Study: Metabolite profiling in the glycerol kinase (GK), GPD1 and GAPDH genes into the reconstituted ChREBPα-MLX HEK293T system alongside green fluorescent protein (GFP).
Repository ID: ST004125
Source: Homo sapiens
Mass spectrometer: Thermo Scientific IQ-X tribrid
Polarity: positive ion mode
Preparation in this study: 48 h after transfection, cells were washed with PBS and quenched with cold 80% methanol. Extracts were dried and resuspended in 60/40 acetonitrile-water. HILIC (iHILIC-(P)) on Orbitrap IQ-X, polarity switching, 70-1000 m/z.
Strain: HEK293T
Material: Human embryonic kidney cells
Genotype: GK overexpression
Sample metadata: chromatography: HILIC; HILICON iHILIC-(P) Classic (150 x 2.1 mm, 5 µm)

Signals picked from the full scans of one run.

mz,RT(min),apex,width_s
212.074,4.48,2.0e5,10
166.652,4.48,1.7e5,9
244.064,4.48,1.0e5,12
732.554,4.48,7.9e4,15
517.159,4.48,7.6e4,31
148.076,4.50,1.9e5,9
268.133,4.50,1.9e5,6
118.065,4.50,1.8e5,10
435.271,4.50,1.7e5,6
165.524,4.50,1.6e5,9
91.054,4.50,1.3e5,9
93.070,4.50,1.0e5,9
184.074,4.50,8.5e4,43
218.991,4.50,6.2e4,13
107.049,4.53,5.9e5,12
298.115,4.53,3.8e5,9
158.027,4.53,1.0e5,9
79.054,4.53,5.3e4,7
123.055,4.55,6.3e5,21
379.165,4.55,1.4e5,7
172.061,4.58,5.2e5,7
239.121,4.58,2.8e5,18
227.043,4.58,2.4e5,9
139.098,4.58,1.5e5,10
306.149,4.58,1.0e5,12
354.167,4.58,9.7e4,6
171.076,4.58,9.2e4,7
285.083,4.58,7.9e4,6
114.055,4.60,1.1e5,20
324.129,4.60,7.4e4,9
461.255,4.62,1.4e5,10
233.158,4.62,7.5e4,18
112.087,4.62,5.4e4,29
179.064,4.62,4.0e4,6
227.139,4.65,2.5e5,20
270.145,4.65,8.5e4,32
202.180,4.65,7.8e4,27
260.186,4.65,7.6e4,26
164.057,4.65,5.4e4,6
252.123,4.65,5.1e4,14
188.111,4.65,3.7e4,17
88.076,4.67,2.8e5,11
402.359,4.67,7.6e4,11
228.113,4.67,7.2e4,18
186.088,4.67,6.8e4,20
237.124,4.67,6.3e4,24
248.124,4.67,4.5e4,6
74.060,4.67,4.3e4,21
312.112,4.70,2.1e5,9
205.082,4.70,1.4e5,17
250.082,4.70,1.1e5,18
243.038,4.70,9.6e4,9
240.124,4.70,8.4e4,9
227.064,4.70,5.5e4,6
218.103,4.70,4.9e4,20
365.208,4.70,4.4e4,24
164.074,4.70,3.6e4,8
112.052,4.72,1.3e5,9
210.113,4.72,8.2e4,12
239.139,4.72,7.0e4,23
267.109,4.72,6.4e4,9
150.059,4.72,3.9e4,23
157.097,4.72,3.7e4,18
133.079,4.72,3.6e4,11
229.096,4.72,3.5e4,20
219.171,4.75,2.1e5,8
113.048,4.75,1.2e5,11
111.055,4.75,1.1e5,14
129.066,4.75,8.5e4,43
169.097,4.75,6.7e4,24
371.316,4.75,5.8e4,35
95.024,4.75,5.6e4,9
341.158,4.75,5.3e4,12
413.143,4.75,4.9e4,9
144.107,4.75,4.6e4,8
253.155,4.75,3.5e4,6
201.124,4.78,5.2e5,20
172.097,4.78,2.1e5,9
266.056,4.78,1.2e5,21
151.144,4.78,1.1e5,8
203.139,4.78,1.1e5,24
228.110,4.78,8.6e4,15
246.170,4.78,8.1e4,18
165.114,4.78,5.8e4,20
188.176,4.78,5.8e4,21
196.097,4.78,4.2e4,21
340.133,4.78,3.7e4,18
127.087,4.78,3.5e4,23
326.147,4.80,3.4e5,9
207.124,4.80,9.3e4,23
131.118,4.80,6.6e4,21
182.191,4.80,6.3e4,20
162.113,4.80,5.6e4,9
157.134,4.80,4.8e4,20
334.082,4.80,4.1e4,21
219.109,4.80,3.8e4,9
714.375,4.80,3.5e4,17
342.170,4.83,1.8e5,18
192.033,4.83,1.5e5,11
216.098,4.83,1.1e5,8
228.086,4.83,8.7e4,18
231.171,4.83,7.2e4,11
285.120,4.83,7.2e4,11
195.123,4.83,6.1e4,27
234.077,4.83,6.0e4,26
170.081,4.83,5.5e4,21
273.091,4.83,4.8e4,9
121.966,4.83,4.6e4,23
151.097,4.83,4.0e4,20
133.080,4.83,3.9e4,9
161.092,4.83,3.8e4,20
123.055,4.85,5.8e5,9
152.071,4.85,5.8e5,8
280.140,4.85,3.3e5,14
168.066,4.85,2.4e5,21
160.097,4.85,1.8e5,9
88.112,4.85,1.6e5,23
126.066,4.85,1.6e5,8
102.091,4.85,1.3e5,9
150.055,4.85,1.1e5,23
194.154,4.85,8.7e4,27
158.154,4.85,7.6e4,21
310.177,4.85,7.1e4,24
228.089,4.85,6.6e4,15
306.077,4.85,5.9e4,18
284.161,4.85,5.7e4,27
174.076,4.85,5.4e4,23
160.043,4.85,4.8e4,18
120.102,4.85,4.5e4,23
322.162,4.85,3.9e4,11
180.102,4.88,3.1e5,9
139.050,4.88,3.0e5,8
102.128,4.88,3.0e5,24
258.109,4.88,2.2e5,9
174.113,4.88,2.0e5,8
176.038,4.88,1.4e5,29
262.129,4.88,9.8e4,12
212.165,4.88,9.6e4,24
322.107,4.88,9.6e4,12
199.091,4.88,6.9e4,21
221.102,4.88,6.5e4,24
292.103,4.88,5.1e4,32
236.150,4.88,4.8e4,8
115.087,4.88,4.1e4,11
100.076,4.88,4.0e4,20
203.075,4.88,3.9e4,20
147.113,4.88,3.7e4,21
232.118,4.90,3.7e5,12
246.124,4.90,1.9e5,9
84.081,4.90,1.1e5,8
198.059,4.90,9.0e4,8
127.073,4.90,6.5e4,6
213.124,4.93,2.4e5,15
129.102,4.93,2.2e5,9
256.097,4.93,1.7e5,9
220.095,4.93,4.5e4,14
194.085,4.95,4.0e5,18
222.149,4.95,9.3e4,6
173.092,4.95,7.7e4,29
298.115,4.95,7.2e4,9
133.043,4.95,6.9e4,8
370.234,4.95,5.0e4,9
200.184,4.95,4.8e4,32
978.320,4.98,1.4e5,9
193.155,4.98,1.1e5,4
350.193,4.98,1.1e5,8
183.113,4.98,9.1e4,8
514.312,4.98,6.9e4,12
84.044,5.00,3.4e5,11
288.192,5.00,2.1e5,15
176.139,5.00,1.1e5,7
131.703,5.00,9.6e4,9
242.083,5.00,9.4e4,20
132.503,5.00,9.2e4,11
117.074,5.00,9.0e4,9
131.053,5.00,8.3e4,8
537.144,5.00,4.7e4,9
80.050,5.00,4.7e4,11
210.080,5.00,4.2e4,9
269.088,5.03,1.0e5,7
356.185,5.03,9.8e4,9
137.046,5.05,3.4e5,11
118.097,5.05,1.5e5,6
118.080,5.08,4.5e5,12
156.042,5.08,2.3e5,9
243.171,5.08,1.8e5,11
257.147,5.08,1.8e5,8
118.077,5.08,1.1e5,9
341.344,5.08,7.5e4,14
209.092,5.10,3.0e5,14
236.162,5.10,1.5e5,6
117.749,5.10,8.4e4,9
379.244,5.10,6.2e4,8
352.245,5.10,5.4e4,6
118.075,5.13,9.7e4,15
118.073,5.13,8.8e4,9
130.086,5.18,6.3e5,8
303.192,5.18,4.3e5,6
144.102,5.18,2.6e5,8
204.894,5.18,1.9e5,8
